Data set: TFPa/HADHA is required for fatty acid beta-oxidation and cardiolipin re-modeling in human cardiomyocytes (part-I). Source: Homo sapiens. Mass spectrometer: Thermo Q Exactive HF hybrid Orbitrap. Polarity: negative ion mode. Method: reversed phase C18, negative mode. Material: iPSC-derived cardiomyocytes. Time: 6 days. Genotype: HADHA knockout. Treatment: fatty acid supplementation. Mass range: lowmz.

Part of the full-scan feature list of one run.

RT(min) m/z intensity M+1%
12.70 102.9556 3.3e5 -
12.70 154.9952 2.6e5 -
12.70 188.9709 2.5e5 -
12.70 170.0061 2.5e5 -
12.70 252.9472 2.1e5 -
12.70 308.9662 2.0e5 -
12.70 155.0007 1.8e5 -
12.70 104.9526 1.6e5 -
12.71 202.9868 8.7e5 -
12.71 455.0139 8.6e5 -
12.71 299.0062 5.4e5 -
12.71 129.9746 4.7e5 -
12.71 226.9626 4.7e5 -
12.71 398.9877 4.1e5 -
12.71 284.9905 3.7e5 -
12.71 180.9721 3.2e5 -
12.71 384.9716 3.0e5 -
12.71 413.0031 3.0e5 -
12.71 125.0420 2.9e5 -
12.71 366.9935 2.6e5 -
12.71 469.0297 2.3e5 -
12.71 480.9902 2.2e5 -
12.71 390.9696 2.0e5 -
12.71 348.9662 1.9e5 -
12.71 452.9575 1.6e5 -
12.71 187.0091 1.6e5 -
12.71 322.9820 1.4e5 -
12.71 144.9223 1.2e5 -
12.72 236.9712 7.3e5 -
12.72 116.9332 5.8e5 -
12.72 291.0437 5.8e5 -
12.72 201.0249 5.1e5 -
12.72 156.9898 5.1e5 -
12.72 331.0000 4.0e5 -
12.72 316.9848 3.7e5 -
12.72 220.9599 3.7e5 -
12.72 212.0221 2.4e5 -
12.72 159.0104 2.2e5 -
12.72 427.0184 2.0e5 -
12.72 302.9627 1.8e5 -
12.72 174.9538 1.7e5 -
12.72 509.0214 1.5e5 -
12.72 455.0510 1.2e5 -
12.72 181.0086 1.5e5 -
12.72 166.9928 1.4e5 -
12.72 356.9143 1.4e5 -
12.72 238.9685 1.4e5 -
12.73 123.9009 3.2e5 -
12.73 125.8990 1.8e5 -
12.75 411.0239 1.5e5 -
12.75 394.2631 1.5e5 -
12.75 364.9514 1.2e5 -
12.75 212.0163 6.2e5 -
12.75 329.0207 1.4e5 -
12.76 282.9481 1.6e5 -
12.76 208.3512 1.3e5 -
12.77 211.2264 1.7e5 -
12.77 200.9447 2.1e5 -
12.78 212.0551 1.7e5 -
12.78 212.0967 1.5e5 -
12.79 134.8935 6.9e5 -
12.79 200.8584 2.8e5 -
12.80 345.0157 2.2e5 -
12.80 118.9683 1.3e5 -
12.80 215.8991 1.2e5 -
12.81 157.9698 2.6e5 -
12.81 118.9257 1.5e5 -
12.82 283.9688 3.3e5 -
12.82 492.9911 1.6e5 -
12.82 431.1929 1.3e5 23
12.83 134.8935 8.2e5 -
12.84 106.0398 4.6e5 -
12.84 120.0555 3.8e5 -
12.84 198.8965 2.5e5 -
12.84 200.8924 1.6e5 -
12.86 434.9487 1.4e5 -
12.86 212.0967 1.3e5 -
12.88 212.1282 5.1e5 -
12.90 119.9458 3.5e5 -
12.93 115.9198 6.2e5 -
12.93 118.9683 1.5e5 -
